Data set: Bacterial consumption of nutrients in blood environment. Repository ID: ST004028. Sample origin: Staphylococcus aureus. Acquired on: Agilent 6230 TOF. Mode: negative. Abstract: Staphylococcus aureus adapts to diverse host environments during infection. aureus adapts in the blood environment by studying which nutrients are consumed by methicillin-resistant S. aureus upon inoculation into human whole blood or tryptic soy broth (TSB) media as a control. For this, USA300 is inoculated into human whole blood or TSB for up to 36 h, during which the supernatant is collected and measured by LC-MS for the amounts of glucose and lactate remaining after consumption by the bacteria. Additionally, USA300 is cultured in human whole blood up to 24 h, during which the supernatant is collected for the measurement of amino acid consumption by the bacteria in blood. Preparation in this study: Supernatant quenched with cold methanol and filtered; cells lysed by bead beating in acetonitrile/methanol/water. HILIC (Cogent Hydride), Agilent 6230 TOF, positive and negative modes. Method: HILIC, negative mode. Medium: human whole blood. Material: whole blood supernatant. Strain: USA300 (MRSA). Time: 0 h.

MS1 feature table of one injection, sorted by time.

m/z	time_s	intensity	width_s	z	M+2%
309.154	39	1.1e4	34	-	-
441.238	39	7.2e3	16	-	-
179.903	39	6.3e3	15	-	-
323.165	42	9.2e3	5	-	-
887.490	43	3.5e4	14	1	32
723.532	43	3.2e4	15	1	16
468.055	43	1.9e4	5	-	-
535.182	43	1.1e4	10	-	-
403.943	43	1.0e4	9	-	-
751.564	43	9.9e3	14	-	-
420.936	43	7.3e3	10	-	-
648.343	44	3.8e4	14	1	-
215.003	44	3.8e4	11	1	-
438.040	44	2.9e4	7	-	-
190.991	44	2.8e4	12	-	-
264.888	44	1.9e4	11	-	-
508.153	44	1.8e4	11	-	-
606.998	44	1.8e4	12	-	-
1124.003	44	1.4e4	13	-	-
562.211	44	1.2e4	12	-	-
240.982	44	1.2e4	11	-	-
516.169	44	1.1e4	12	-	-
471.031	44	1.0e4	8	-	-
523.150	44	9.4e3	6	-	-
293.034	44	9.4e3	13	-	-
816.995	44	9.3e3	9	-	-
536.170	44	8.9e3	12	-	-
622.976	44	8.8e3	10	-	-
493.151	44	8.3e3	11	-	-
832.970	44	7.6e3	9	-	-
546.197	44	7.0e3	5	-	-
563.201	44	6.4e3	6	-	-
1093.993	45	4.1e4	15	1	15
273.005	45	4.0e4	14	-	-
382.988	45	3.7e4	12	1	-
248.901	45	3.1e4	9	-	-
427.213	45	2.8e4	13	1	-
246.046	45	2.8e4	11	-	-
201.019	45	2.8e4	12	-	-
218.996	45	2.5e4	11	-	-
373.939	45	2.5e4	13	-	-
214.002	45	2.5e4	9	-	-
79.957	45	2.4e4	13	-	-
57.976	45	2.2e4	6	-	-
246.004	45	1.9e4	12	-	-
310.837	45	1.8e4	12	-	-
344.978	45	1.7e4	13	-	-
247.040	45	1.5e4	8	-	-
286.931	45	1.5e4	12	-	-
807.081	45	1.4e4	9	-	-
812.040	45	1.3e4	10	-	-
93.031	45	1.3e4	11	-	-
308.839	45	1.2e4	11	-	-
226.016	45	1.1e4	10	-	-
1021.602	45	1.1e4	11	-	-
425.009	45	9.8e3	9	-	-
314.722	45	7.9e3	11	-	-
837.036	45	7.9e3	9	-	-
828.016	45	7.7e3	9	-	-
647.972	45	7.1e3	8	-	-
832.081	45	6.9e3	9	-	-
385.180	45	6.3e3	7	-	-
510.252	46	4.2e4	12	-	-
455.245	46	3.6e4	12	1	-
371.185	46	2.4e4	11	-	-
462.089	46	1.9e4	14	1	-
471.241	46	1.6e4	12	-	-
345.970	46	1.6e4	12	-	-
479.281	46	1.4e4	11	-	-
491.277	46	1.3e4	11	-	-
276.001	46	1.3e4	10	-	-
270.746	46	1.2e4	10	-	-
631.994	46	1.0e4	11	-	-
418.034	46	1.0e4	9	-	-
260.021	46	9.7e3	7	-	-
469.228	46	9.0e3	11	-	-
399.196	46	8.8e3	5	-	-
507.274	46	8.7e3	5	-	-
423.997	46	8.6e3	11	-	-
453.226	46	8.1e3	10	-	-
548.184	46	8.0e3	12	-	-
401.202	46	7.5e3	7	-	-
176.982	46	7.5e3	10	-	-
535.304	46	6.9e3	10	-	-
481.292	46	6.3e3	8	-	-
446.994	46	6.2e3	7	-	-
498.928	47	3.2e4	10	-	-
231.006	47	3.0e4	16	-	-
266.887	47	2.1e4	12	-	-
445.895	47	1.8e4	11	1	36
443.897	47	1.6e4	6	1	-
232.007	47	1.1e4	10	-	-
413.198	47	1.1e4	12	-	-
301.765	47	1.0e4	5	-	-
205.988	47	1.0e4	12	-	-
274.003	47	8.7e3	7	-	-
268.886	47	7.2e3	10	-	-
347.971	47	6.3e3	12	-	-
353.090	48	1.5e4	15	-	-
1038.000	48	9.7e3	14	-	-
